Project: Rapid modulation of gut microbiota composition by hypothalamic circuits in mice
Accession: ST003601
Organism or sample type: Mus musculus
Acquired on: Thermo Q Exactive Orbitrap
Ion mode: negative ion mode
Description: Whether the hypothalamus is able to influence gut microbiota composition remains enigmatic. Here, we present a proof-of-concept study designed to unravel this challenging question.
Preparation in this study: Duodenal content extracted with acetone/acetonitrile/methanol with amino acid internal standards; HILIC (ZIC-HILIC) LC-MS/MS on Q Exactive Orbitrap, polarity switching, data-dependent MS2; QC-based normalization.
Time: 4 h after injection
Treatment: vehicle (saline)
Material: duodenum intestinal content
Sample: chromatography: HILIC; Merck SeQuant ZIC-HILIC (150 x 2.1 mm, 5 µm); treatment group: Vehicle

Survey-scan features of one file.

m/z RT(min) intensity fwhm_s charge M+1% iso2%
91.0044 0.29 5.7e7 13 1 0 -
91.0044 0.45 7.0e7 16 1 0 -
92.0078 0.45 1.4e6 26 - - -
80.9752 0.56 8.9e5 33 - - -
133.0155 0.56 7.9e5 33 - - -
61.9883 0.62 7.6e6 23 - - -
91.0043 0.67 8.8e7 53 - - -
86.0001 0.67 1.3e6 42 - - -
68.9958 0.73 9.6e5 23 - - -
132.8691 0.73 8.4e5 20 - - -
91.0045 0.78 7.0e7 13 - - -
465.3051 0.84 3.1e7 10 1 30 3
265.1477 0.84 5.5e6 10 - - -
309.1740 0.84 2.4e6 10 - - -
293.1788 0.84 2.1e6 13 - - -
567.3006 0.89 1.2e6 14 - - -
353.2005 0.89 1.0e6 10 - - -
399.2757 0.95 2.5e6 14 - - -
616.4634 0.95 2.1e6 14 - - -
321.2107 1.01 1.2e6 17 - - -
349.2415 1.01 8.5e5 14 - - -
498.2900 1.06 5.7e7 14 1 29 3
512.2688 1.06 2.3e7 10 1 28 -
149.9956 1.06 1.1e7 14 1 5 -
92.0077 1.06 2.0e6 47 - - -
61.9882 1.18 7.2e6 20 - - -
121.0308 1.18 9.0e5 13 - - -
221.0128 1.23 9.6e6 17 1 5 3
451.2701 1.23 5.9e6 10 - - -
468.2602 1.23 3.8e6 13 - - -
148.0450 1.23 7.9e5 13 - - -
182.9894 1.29 1.3e8 17 1 3 -
228.9944 1.29 7.9e7 17 1 4 -
61.9882 1.29 8.6e6 17 - - -
437.2909 1.29 6.3e6 10 1 27 -
514.2837 1.29 5.7e6 13 1 29 -
132.9930 1.29 2.2e6 20 - - -
245.9841 1.29 1.9e6 13 - - -
125.9301 1.29 1.4e6 13 - - -
166.9947 1.29 9.2e5 23 - - -
117.0571 1.34 5.9e7 10 - - -
129.0571 1.34 4.5e7 10 - - -
172.0990 1.34 2.2e7 13 - - -
131.0726 1.34 1.1e7 13 - - -
103.0411 1.34 6.0e6 10 1 4 -
83.0255 1.34 3.4e6 10 - - -
187.0984 1.34 2.7e6 13 - - -
158.0833 1.34 2.1e6 10 - - -
124.9563 1.34 1.9e6 23 - - -
373.2596 1.34 9.8e5 10 - - -
96.9610 1.34 9.1e5 10 - - -
91.0043 1.40 7.4e7 16 - - -
149.9956 1.40 5.7e6 275 - - -
375.2753 1.40 8.6e5 17 - - -
465.3047 1.45 2.0e7 10 - - -
451.2700 1.45 6.0e6 13 - - -
190.0552 1.45 5.4e6 13 - - -
405.2646 1.45 2.2e6 16 - - -
202.1092 1.45 1.9e6 13 - - -
112.9870 1.51 1.9e8 13 1 2 -
135.9722 1.51 3.5e7 10 1 2 4
68.9957 1.51 1.1e7 13 - - -
89.0226 1.51 3.0e6 20 - - -
296.9814 1.51 1.9e6 13 - - -
349.2419 1.51 1.1e6 13 - - -
230.9977 1.51 9.5e5 13 - - -
409.1903 1.51 8.1e5 10 - - -
273.0201 1.56 1.1e7 16 1 6 -
453.2857 1.56 9.4e6 13 1 27 4
385.2234 1.56 8.8e6 10 1 20 -
135.0312 1.56 5.4e6 17 - - -
130.0522 1.56 4.4e6 10 - - -
91.0292 1.56 2.9e6 17 - - -
129.0207 1.56 2.9e6 13 - - -
407.2804 1.56 2.4e6 10 1 27 -
255.0098 1.56 1.6e6 16 - - -
235.0282 1.56 1.4e6 13 - - -
147.0675 1.56 1.2e6 10 - - -
393.1948 1.56 8.1e5 13 1 22 -
115.0413 1.62 2.5e6 13 - - -
162.0241 1.62 8.6e5 20 - - -
321.0441 1.67 3.3e7 13 1 15 4
337.0388 1.67 2.9e6 13 1 16 -
126.9372 1.67 1.3e6 53 - - -
128.9342 1.67 8.0e5 23 - - -
89.0250 1.73 1.7e8 17 - - -
218.1039 1.73 2.6e7 10 1 9 -
281.0989 1.73 4.2e6 10 - - -
464.3016 1.73 3.6e6 10 - - -
254.0801 1.73 3.6e6 10 - - -
163.0259 1.73 1.7e6 13 - - -
207.0516 1.73 1.1e6 17 - - -
115.0050 1.78 1.2e7 10 - - -
71.0139 1.78 1.2e6 10 - - -
61.9882 1.84 3.0e6 17 - - -
259.1295 1.84 1.5e6 10 - - -
462.2856 1.84 1.2e6 10 - - -
117.0206 1.89 5.2e8 10 - - -
89.0250 1.89 7.1e7 17 - - -
514.2835 1.89 8.3e6 17 1 30 5
301.0151 1.89 6.4e6 10 - - -
111.0213 1.89 5.7e6 10 - - -
478.2625 1.89 3.3e6 13 1 26 -
482.2939 1.89 3.0e6 13 1 33 -
201.0887 1.89 2.7e6 10 - - -
86.0001 1.89 1.1e6 20 - - -
480.2789 1.89 1.1e6 13 1 37 -
178.8813 1.95 1.1e6 16 - - -
497.2381 1.95 8.5e5 16 - - -
264.0181 2.00 3.3e7 10 - - -
173.0101 2.06 6.4e7 10 1 6 1
241.0124 2.06 6.3e7 10 1 7 31
219.0152 2.06 3.9e7 10 1 7 49
142.9997 2.06 3.1e7 10 1 6 -
205.0360 2.06 2.6e7 10 1 7 -
251.0409 2.06 2.0e7 10 1 8 -
112.9893 2.06 6.4e6 10 - - -
99.0097 2.06 6.0e6 20 1 4 -
129.0207 2.06 5.6e6 10 - - -
145.0154 2.06 4.8e6 10 1 5 -
208.9864 2.06 3.6e6 10 1 6 35
323.0619 2.06 3.2e6 13 1 10 -
111.0101 2.06 2.4e6 10 - - -
85.0300 2.06 1.2e6 10 - - -
91.0043 2.11 8.0e7 30 - - -
295.0671 2.11 1.8e7 13 1 11 2
268.0308 2.11 1.2e7 13 1 7 2
263.0406 2.11 1.0e7 13 1 10 -
319.0282 2.11 2.7e6 13 1 9 -
116.0366 2.11 2.2e6 13 - - -
236.0051 2.11 1.4e6 13 - - -
332.9786 2.11 1.4e6 17 1 9 54
161.0467 2.17 3.6e6 10 - - -
865.5052 2.17 1.0e6 17 1 55 -
472.2232 2.22 1.8e6 10 - - -
464.3015 2.22 1.7e6 17 1 29 -
126.9372 2.22 1.6e6 30 - - -
90.0286 2.22 1.6e6 13 - - -
778.5709 2.22 1.3e6 13 1 39 -
491.2282 2.28 2.5e6 13 1 28 -
75.0090 2.28 1.2e6 20 - - -
115.0050 2.39 3.9e7 13 1 4 1
160.0626 2.39 6.8e6 13 1 6 -
71.0139 2.39 2.8e6 10 - - -
817.5037 2.39 2.2e6 13 1 52 -
387.2024 2.39 2.0e6 13 1 17 -
179.0393 2.39 1.7e6 13 - - -
161.0102 2.39 1.5e6 13 - - -
429.2130 2.39 1.1e6 13 1 21 -
496.2737 2.44 3.0e7 33 1 27 2
196.9768 2.50 5.2e7 13 1 5 4
89.0251 2.55 3.9e7 23 1 3 -
68.9958 2.55 1.0e6 17 - - -
415.1973 2.55 1.0e6 17 1 20 -
61.9883 2.61 7.0e6 10 - - -
510.2523 2.61 5.4e6 13 1 32 -
126.9372 2.61 4.3e6 10 1 2 65
393.0649 2.61 3.8e6 13 1 18 -
515.2675 2.61 3.8e6 13 1 27 -
494.2576 2.61 3.2e6 17 1 28 -
87.0094 2.61 2.3e6 17 1 3 -
392.1385 2.61 1.6e6 13 1 21 -
769.5049 2.61 1.3e6 13 1 49 -
226.9968 2.61 1.2e6 30 1 5 -
319.0968 2.61 1.0e6 13 - - -
290.1065 2.61 8.3e5 10 - - -
771.5200 2.61 7.7e5 13 1 44 23
82.9546 2.67 2.0e7 10 - - -
273.0072 2.67 1.9e6 20 - - -
86.0001 2.67 1.0e6 23 - - -
187.0731 2.67 9.2e5 13 - - -
464.3016 2.72 5.3e6 13 1 28 4
128.0366 2.78 6.9e6 17 1 5 -
160.0443 2.78 1.1e6 13 - - -
182.0466 2.83 2.5e6 20 1 8 -
179.0028 2.83 1.2e6 13 1 6 -
160.0448 2.89 1.7e7 10 - - -
481.2076 2.89 5.1e6 16 1 27 4
164.0519 2.94 1.9e6 16 - - -
159.0308 3.00 1.3e6 13 - - -
91.0043 3.05 8.1e7 32 - - -
206.0464 3.05 4.6e7 13 1 11 -
242.0228 3.05 6.4e6 10 1 10 30
269.0412 3.05 4.2e6 13 1 9 -
318.0290 3.05 2.3e6 13 - - -
162.0571 3.05 1.3e6 13 1 10 -
705.3450 3.05 1.2e6 13 1 39 -
333.9582 3.10 2.6e6 13 1 10 -
394.2963 3.16 1.5e6 9 - - -
126.9063 3.26 9.8e7 10 - - -
196.9768 3.26 2.6e7 10 1 4 4
110.9770 3.26 2.0e7 22 - - -
89.0250 3.26 1.4e7 19 - - -
172.9112 3.26 2.8e6 10 - - -
112.9729 3.26 9.3e5 29 - - -
512.2689 3.31 3.4e8 13 1 30 3
498.2897 3.31 2.3e8 13 1 30 3
128.0704 3.31 1.3e6 13 - - -
124.5755 3.31 8.3e5 13 - - -
496.2737 3.37 4.3e7 13 1 28 -
61.9882 3.37 9.1e6 13 - - -
510.2524 3.37 7.4e6 13 1 27 -
498.2529 3.37 2.8e6 13 1 29 -
126.9371 3.37 1.8e6 29 1 3 63
103.0047 3.37 1.4e6 19 - - -
494.2578 3.37 1.3e6 13 1 37 -
545.2773 3.37 9.7e5 13 1 33 -
214.0185 3.37 9.5e5 13 - - -
528.2623 3.37 8.8e5 13 - - -
189.0412 3.42 1.9e6 16 - - -
86.0000 3.42 1.2e6 52 - - -
365.0702 3.42 9.1e5 13 - - -
132.8690 3.42 8.3e5 19 - - -
91.0043 3.48 8.2e7 23 - - -
188.0572 3.48 2.7e7 13 1 8 1
467.1922 3.48 1.3e6 13 1 28 -
687.3559 3.48 1.3e6 16 - - -
68.9958 3.48 1.0e6 33 - - -
226.9968 3.48 8.2e5 20 - - -
146.0470 3.53 8.2e6 13 1 6 -
195.0517 3.53 2.7e6 16 1 8 -
185.0230 3.53 1.6e6 13 1 5 26
149.0466 3.53 9.3e5 23 - - -
146.0293 3.70 1.6e6 16 - - -
132.8691 3.70 1.1e6 36 - - -
61.9883 3.75 7.4e6 20 - - -
254.0153 3.75 9.8e5 16 - - -
232.0652 3.75 9.5e5 13 1 10 -
91.0043 3.80 8.0e7 23 - - -
89.0250 3.97 1.0e7 59 - - -
68.9957 3.97 9.6e5 19 - - -
92.0076 4.07 1.8e6 20 - - -
91.0044 4.34 7.1e7 13 1 0 -
512.2688 4.40 3.9e7 20 1 29 2
312.0948 4.40 1.4e6 20 1 12 -
515.2671 4.45 2.2e6 17 1 26 -
212.0028 4.45 1.1e6 13 - - -
494.2577 4.51 1.5e6 13 1 32 -
135.0325 4.56 5.3e7 16 1 6 1
254.9816 4.56 6.8e6 20 1 6 4
174.0416 4.56 2.2e6 16 1 5 -
181.0376 4.56 1.6e6 13 1 5 -
554.3162 4.56 1.4e6 13 1 28 -
89.0251 4.67 8.6e6 26 - - -
747.5190 4.67 1.6e6 20 1 49 11
149.0466 4.67 1.5e6 26 1 5 -
185.0230 4.73 4.2e6 26 1 5 32
195.0517 4.73 2.4e6 36 1 7 -
92.0076 4.73 2.0e6 140 - - -
229.9976 4.73 1.5e6 229 - - -
86.0001 4.73 1.4e6 33 - - -
212.0417 4.73 1.2e6 20 1 5 -
68.9957 4.73 1.1e6 10 - - -
132.8690 4.73 9.1e5 10 - - -
126.9372 4.78 1.5e6 46 1 3 69
117.0206 4.78 1.4e6 16 - - -
187.0732 4.84 3.2e6 16 1 7 1
86.0001 4.84 1.3e6 39 - - -
132.8691 4.84 1.2e6 20 - - -
61.9883 4.89 4.1e6 26 - - -
226.9969 4.89 4.0e6 26 1 6 -
147.0311 4.89 2.7e6 26 1 5 -
254.0153 4.89 1.6e6 26 1 8 -
68.9958 4.89 1.1e6 52 - - -
117.0206 4.95 1.4e6 71 - - -
91.0018 4.95 7.7e5 82 - - -
279.0388 5.06 9.1e6 16 1 10 29
306.0579 5.06 7.3e6 16 1 9 2
289.0677 5.11 1.6e7 16 1 10 2
243.0623 5.11 9.9e6 16 1 9 1
758.3574 5.11 3.1e6 20 1 38 11
395.0958 5.11 1.9e6 13 1 15 -
151.0272 5.17 6.4e7 16 1 6 -
666.3185 5.17 3.2e6 16 1 37 9
303.0594 5.17 1.5e6 13 - - -
214.0223 5.17 1.1e6 16 1 6 -
152.0242 5.17 8.8e5 16 - - -
132.9930 5.17 8.5e5 121 - - -
173.0576 5.28 1.3e6 16 1 7 -
91.0043 5.38 8.6e7 39 - - -
173.0100 5.49 1.7e6 39 1 6 -
91.0043 5.76 8.2e7 13 - - -
514.3246 5.92 9.7e5 42 - - -
514.2848 5.97 1.8e8 29 1 30 4
512.2691 6.08 1.2e8 13 1 31 -
91.0043 6.14 9.2e7 29 - - -
487.2369 6.14 6.2e6 10 1 26 -
510.2524 6.14 1.4e6 13 - - -
112.9869 6.19 7.1e6 33 - - -
203.0680 6.19 1.2e6 13 - - -
68.9957 6.19 7.8e5 23 - - -
209.0673 6.24 3.8e6 13 1 7 -
61.9882 6.35 1.1e6 53 - - -
91.0043 6.41 9.4e7 13 - - -
483.2728 6.63 1.7e6 13 1 27 -
766.5425 6.63 1.3e6 13 1 58 -
738.5093 6.69 8.4e5 13 1 52 -
89.0250 6.74 4.4e6 20 - - -
742.5401 6.80 1.4e6 13 1 47 15
833.5199 6.91 1.1e6 13 1 40 -
861.5524 6.91 8.2e5 13 1 49 15
514.2847 7.01 5.1e8 16 1 30 4
128.5744 7.01 2.2e6 16 - - -
515.3197 7.01 1.1e6 19 - - -
512.2681 7.07 4.4e6 13 1 27 -
89.0250 7.12 6.1e6 16 - - -
706.3133 7.12 1.3e6 13 1 29 -
180.9822 7.12 9.0e5 13 - - -
112.9869 7.17 8.6e6 10 - - -
530.2784 7.17 2.1e6 16 1 28 -
228.9944 7.23 2.8e7 62 1 5 1
254.0155 7.23 2.5e7 13 1 6 2
226.9969 7.23 2.3e7 13 1 6 2
237.0254 7.23 5.3e6 39 1 8 2
133.0155 7.23 5.2e6 55 1 4 -
173.0100 7.23 4.8e6 52 1 7 -
61.9882 7.23 4.7e6 26 - - -
99.0096 7.23 3.1e6 39 1 5 -
129.0206 7.23 2.6e6 42 1 5 -
111.0100 7.23 1.5e6 39 1 8 -
142.9997 7.23 1.5e6 55 1 6 -
236.0050 7.23 1.4e6 16 - - -
191.0205 7.23 1.4e6 42 1 6 -
305.0124 7.23 1.3e6 39 1 9 -
281.0512 7.23 1.1e6 13 - - -
132.8690 7.23 1.1e6 13 - - -
318.9630 7.23 9.3e5 16 1 12 66
68.9957 7.23 8.1e5 23 - - -
86.0001 7.23 7.9e5 59 - - -
182.9894 7.28 3.5e7 65 1 3 -
112.9870 7.28 8.8e6 56 - - -
166.0189 7.28 4.2e6 13 1 5 5
149.9956 7.28 3.2e6 65 1 6 -
126.9372 7.28 1.4e6 46 - - -
105.0204 7.28 1.0e6 42 - - -
358.0450 7.28 8.3e5 13 - - -
270.9457 7.34 3.6e7 16 1 7 98
117.0206 7.34 4.4e6 29 1 5 -
288.6193 7.34 2.3e6 13 2 27 -
348.0873 7.34 2.2e6 13 1 12 -
219.0150 7.34 1.7e6 59 1 8 -
197.0673 7.34 1.2e6 13 - - -
151.0622 7.34 1.2e6 13 - - -
199.9974 7.34 1.0e6 13 - - -
495.1186 7.34 9.5e5 16 1 22 -
222.7652 7.34 8.4e5 16 - - -
252.9354 7.34 7.8e5 10 - - -
267.0734 7.39 7.5e7 13 1 11 -
313.0789 7.39 2.7e6 10 - - -
256.9490 7.39 1.6e6 16 1 7 -
254.9510 7.39 1.5e6 19 1 8 -
488.1010 7.39 1.3e6 16 1 16 -
135.0323 7.39 9.0e5 16 - - -
126.9236 7.39 8.9e5 13 - - -
124.9256 7.39 8.8e5 13 - - -
268.0703 7.39 8.3e5 13 - - -
142.9932 7.39 7.9e5 13 - - -
139.0083 7.44 3.2e7 13 1 3 4
331.0343 7.44 2.6e7 13 1 10 4
175.0257 7.44 9.4e6 23 - - -
91.0012 7.44 1.0e6 26 - - -
786.5315 7.44 9.4e5 16 1 47 17
315.0390 7.50 4.0e6 13 1 11 -
360.0969 7.50 1.4e6 10 - - -
178.8162 7.50 9.1e5 23 - - -
91.0043 7.55 1.4e8 16 1 2 -
553.1007 7.55 7.4e6 13 1 26 5
183.0339 7.55 4.2e6 10 - - -
128.9342 7.55 9.4e5 46 - - -
464.3144 7.61 4.2e6 10 - - -
530.2782 7.61 3.7e6 16 1 28 7
229.1560 7.61 3.4e6 16 1 10 -
500.2775 7.61 1.6e6 10 - - -
124.9927 7.66 2.1e7 13 - - -
436.2834 7.66 8.8e6 10 - - -
61.9883 7.66 4.4e6 16 - - -
498.2887 7.66 2.0e6 13 1 29 -
134.8663 7.66 8.9e5 33 - - -
68.9957 7.66 8.1e5 23 - - -
91.0043 7.72 1.5e8 20 1 2 -
301.0234 7.72 3.9e6 10 - - -
476.2779 7.72 2.5e6 13 1 28 -
132.8691 7.72 1.7e6 29 - - -
480.3093 7.77 2.3e7 10 1 24 -
478.2937 7.77 4.7e6 10 1 21 -
175.0320 7.77 1.4e6 16 - - -
367.0522 7.77 1.2e6 16 - - -
91.0013 7.77 1.2e6 20 - - -
175.0258 7.83 5.3e8 13 1 7 1
351.0574 7.83 6.8e7 13 1 13 -
238.0207 7.83 1.2e7 16 1 7 1
211.0021 7.83 3.8e6 23 1 6 33
115.0050 7.83 3.4e6 13 1 4 -
628.3120 7.83 2.3e6 13 - - -
289.0175 7.83 2.2e6 16 1 10 -
309.0463 7.83 1.4e6 16 1 15 -
174.0177 7.83 8.6e5 13 - - -
302.9680 7.83 7.8e5 13 - - -
452.2782 7.88 1.4e7 10 1 21 -
117.0206 7.88 2.5e6 19 - - -
